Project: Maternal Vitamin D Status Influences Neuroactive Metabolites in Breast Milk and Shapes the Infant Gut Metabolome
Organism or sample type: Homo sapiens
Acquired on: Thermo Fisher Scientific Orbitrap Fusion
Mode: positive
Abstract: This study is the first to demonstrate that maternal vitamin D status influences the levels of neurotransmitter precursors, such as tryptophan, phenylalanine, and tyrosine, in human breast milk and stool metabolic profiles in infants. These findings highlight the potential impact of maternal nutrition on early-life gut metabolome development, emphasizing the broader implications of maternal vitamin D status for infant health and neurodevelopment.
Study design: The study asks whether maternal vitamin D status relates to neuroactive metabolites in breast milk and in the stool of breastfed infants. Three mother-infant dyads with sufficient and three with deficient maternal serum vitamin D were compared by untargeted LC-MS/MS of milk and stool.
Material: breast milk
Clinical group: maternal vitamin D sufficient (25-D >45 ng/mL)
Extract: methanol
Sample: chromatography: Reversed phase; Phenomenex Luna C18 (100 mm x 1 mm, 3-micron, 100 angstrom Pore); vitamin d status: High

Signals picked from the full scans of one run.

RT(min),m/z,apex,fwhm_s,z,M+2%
23.56,371.3444,1.4e4,4,-,-
23.57,371.3366,2.9e4,8,-,-
23.57,256.1456,1.6e4,15,-,-
23.61,371.3007,8.9e4,8,-,-
23.61,112.5197,1.5e4,41,-,-
23.62,141.9833,1.0e5,594,-,-
23.62,195.0877,8.2e4,30,-,-
23.65,273.1849,2.2e4,13,-,-
23.65,371.2606,1.7e4,4,-,-
23.66,147.0652,1.1e5,24,-,-
23.68,371.2264,1.5e4,13,-,-
23.69,371.3639,2.3e4,2,-,-
23.69,165.9829,2.4e4,6,-,-
23.71,284.9108,3.7e4,161,-,-
23.75,100.0140,1.2e4,10,-,-
23.76,335.1252,2.0e4,9,-,-
23.79,351.0994,1.3e4,10,-,-
23.80,112.0180,1.2e5,2,-,-
23.80,371.4023,1.2e4,3,-,-
23.81,269.2475,1.5e4,18,-,-
23.82,372.3024,1.7e4,6,-,-
23.86,165.9829,2.6e4,12,-,-
23.87,143.9809,1.8e4,645,-,-
23.90,124.0870,1.0e5,13,-,-
23.93,371.3635,2.4e4,4,-,-
23.93,371.2636,2.4e4,9,-,-
23.94,371.3485,1.6e4,6,-,-
23.94,218.1113,1.4e4,11,-,-
23.96,372.3036,2.3e4,20,-,-
23.98,371.3645,1.8e4,3,-,-
23.99,209.0130,2.6e4,401,-,-
24.00,379.2381,2.3e4,51,-,-
24.02,356.1366,1.9e4,169,-,-
24.03,371.4017,1.3e4,10,-,-
24.05,141.9833,9.9e4,105,-,-
24.05,443.2976,1.4e4,16,-,-
24.07,273.1849,8.5e4,11,1,-
24.12,361.2222,3.5e4,12,-,-
24.13,389.1115,1.4e4,11,-,-
24.14,383.2037,4.6e4,9,1,-
24.14,399.2716,1.7e4,16,-,-
24.14,379.7391,1.4e4,7,-,-
24.14,371.2743,1.2e4,21,-,-
24.17,371.3007,8.5e4,13,-,-
24.17,150.0267,2.1e4,14,-,-
24.17,303.1805,1.7e4,11,-,-
24.18,147.0652,1.1e5,18,-,-
24.18,371.2845,1.4e4,4,-,-
24.18,355.2458,1.3e4,28,-,-
24.18,371.2622,1.8e4,8,-,-
24.18,285.1699,1.2e4,8,-,-
24.19,209.0696,2.3e4,11,2,-
24.20,301.1409,4.6e4,9,1,-
24.20,371.4006,1.4e4,9,-,-
24.21,205.0859,9.5e4,12,1,-
24.22,313.1334,1.3e4,16,-,-
24.23,112.5197,1.2e4,9,-,-
24.25,176.9539,1.3e4,14,-,-
24.25,280.1624,5.7e4,12,-,-
24.25,340.1611,3.1e4,11,-,-
24.25,342.1315,1.5e4,18,-,-
24.26,371.3675,2.0e4,6,-,-
24.26,371.2276,1.6e4,3,-,-
24.27,439.0825,2.9e4,10,-,-
24.27,165.9829,2.6e4,48,-,-
24.28,147.0652,1.1e5,22,-,-
24.28,186.9810,3.6e4,16,-,-
24.28,389.3454,2.7e4,145,-,-
24.28,536.3264,1.8e4,11,-,-
24.28,342.1565,1.3e4,12,-,-
24.29,495.3000,1.2e5,12,1,5
24.29,451.1556,2.2e4,74,-,-
24.29,176.9522,1.7e4,12,-,-
24.30,382.1544,1.3e4,16,-,-
24.31,416.3732,1.2e5,4,1,-
24.31,341.1283,9.0e4,17,-,-
24.31,341.1531,7.6e4,10,-,-
24.31,298.2457,1.6e4,24,-,-
24.31,181.9883,1.4e4,13,-,-
24.31,429.3686,1.3e4,6,-,-
24.32,409.2711,3.7e4,38,1,-
24.32,327.2713,3.2e4,157,-,-
24.32,319.2243,1.4e4,9,-,-
24.32,631.5031,1.3e4,7,1,-
24.32,337.1573,1.2e4,8,-,-
24.35,372.3038,2.2e4,18,-,-
24.39,371.4014,1.4e4,15,-,-
24.40,365.1057,2.5e4,302,-,-
24.43,322.2951,1.4e4,15,-,-
24.45,371.3007,9.4e4,11,1,-
24.45,319.2843,1.4e4,22,-,-
24.46,217.1046,7.6e4,463,-,-
24.46,327.2506,2.9e4,13,-,-
24.46,186.2216,2.7e4,464,-,-
24.48,261.2424,1.4e4,10,-,-
24.48,426.3579,3.7e4,371,-,-
24.48,305.2686,2.3e4,18,-,-
24.48,371.2637,1.6e4,21,-,-
24.48,371.3561,1.2e4,3,-,-
24.49,255.1479,3.7e4,162,-,-
24.50,371.3290,7.8e4,40,-,-
24.50,341.2663,2.3e4,19,-,-
24.51,228.2322,1.6e4,16,-,-
24.54,336.3107,1.5e4,18,-,-
24.55,482.3236,4.8e4,13,-,-
24.55,265.2525,2.0e4,10,-,-
24.55,123.0791,1.4e4,220,-,-
24.57,634.4510,1.2e4,13,-,-
24.59,483.3270,1.3e4,12,-,-
24.59,371.2302,1.3e4,8,-,-
24.60,379.2381,2.8e4,24,-,-
24.60,411.7968,1.7e4,21,-,-
24.60,543.9828,1.4e4,22,-,-
24.63,379.7392,1.5e4,21,-,-
24.63,286.9062,1.5e4,23,-,-
24.63,524.3704,4.3e4,10,1,-
24.63,380.2360,1.4e4,16,-,-
24.66,167.9864,1.9e4,456,-,-
24.67,371.3007,8.6e4,13,-,-
24.67,207.0175,5.6e4,486,-,-
24.67,165.9910,5.0e4,488,-,-
24.68,112.5197,1.3e4,15,-,-
24.68,369.3193,1.3e4,15,-,-
24.68,371.4010,1.2e4,29,-,-
24.69,124.0870,1.1e5,23,-,-
24.69,371.3651,2.2e4,9,-,-
24.70,184.0015,2.5e4,488,-,-
24.70,371.2265,1.6e4,4,-,-
24.70,590.4254,1.5e4,12,-,-
24.71,112.0180,1.2e5,17,-,-
24.75,546.3994,1.9e4,13,-,-
24.80,371.3443,1.8e4,5,-,-
24.81,371.2648,1.7e4,13,-,-
24.81,371.2867,1.2e4,12,-,-
24.82,220.1164,3.2e4,9,-,-
24.83,241.6298,2.2e4,13,-,-
24.83,191.9963,2.1e4,12,-,-
24.83,402.1696,1.6e4,11,-,-
24.83,365.7461,1.6e4,15,-,-
24.83,332.2162,1.3e4,9,-,-
24.84,222.1143,1.0e5,12,-,-
24.84,332.2105,6.9e4,9,2,-
24.84,190.0009,5.3e4,12,-,-
24.84,322.2265,2.2e4,10,2,-
24.84,188.0005,1.6e4,13,-,-
24.84,330.7142,1.3e4,9,-,-
24.84,502.3735,1.3e4,18,-,-
24.84,199.1046,1.2e4,10,-,-
24.85,371.3008,8.6e4,16,1,-
24.85,482.3352,6.6e4,7,2,-
24.85,211.2057,4.3e4,12,1,-
24.85,191.6169,2.7e4,10,-,-
24.85,229.2162,2.3e4,12,-,-
24.85,200.6033,2.1e4,10,2,-
24.85,304.2563,2.1e4,9,-,-
24.85,633.4570,2.0e4,6,2,-
24.85,507.3286,1.4e4,11,-,-
24.87,330.2126,3.0e4,9,-,-
24.87,365.2446,2.5e4,15,-,-
24.87,405.1778,2.3e4,10,-,-
24.87,395.1492,1.8e4,15,-,-
24.87,223.1130,1.5e4,9,-,-
24.88,303.2529,1.0e5,7,-,-
24.88,397.1907,4.1e4,12,-,-
24.88,222.6159,2.4e4,13,2,-
24.88,329.7143,1.9e4,8,-,-
24.88,516.3664,1.8e4,9,2,-
24.88,219.6179,1.7e4,12,-,-
24.92,221.6183,5.7e4,4,-,-
24.92,165.9829,1.8e4,8,-,-
24.93,227.1278,2.2e4,32,-,-
24.93,419.2765,1.6e4,17,-,-
24.93,463.3026,1.5e4,13,-,-
24.93,267.2682,1.5e4,320,-,-
24.94,370.2951,3.5e4,19,-,-
24.95,165.9829,2.0e4,4,-,-
24.96,351.1484,1.3e4,16,-,-
24.97,326.2689,1.4e4,14,-,-
24.98,375.2502,4.1e4,17,-,-
24.98,371.3644,1.6e4,3,-,-
25.00,124.0870,1.1e5,6,-,-
25.01,183.1016,3.8e4,20,-,-
25.01,331.2243,3.2e4,12,-,-
25.01,326.1172,1.9e4,13,-,-
25.04,165.9829,2.0e4,60,-,-
25.05,371.4017,1.3e4,45,-,-
25.05,324.1468,2.0e4,10,-,-
25.06,371.3006,8.2e4,5,1,-
25.07,112.5197,1.4e4,20,-,-
25.08,371.2892,1.6e4,4,-,-
25.08,353.2685,1.4e4,19,-,-
25.13,451.1556,1.3e4,24,-,-
25.13,371.3008,9.2e4,10,-,-
25.15,299.2580,3.7e4,25,-,-
25.15,371.3671,2.0e4,15,-,-
25.17,124.0869,1.2e5,9,-,-
25.18,371.3027,6.1e4,5,1,-
25.18,371.2595,1.3e4,4,-,-
25.22,371.3446,1.9e4,3,-,-
25.23,371.4033,1.2e4,5,-,-
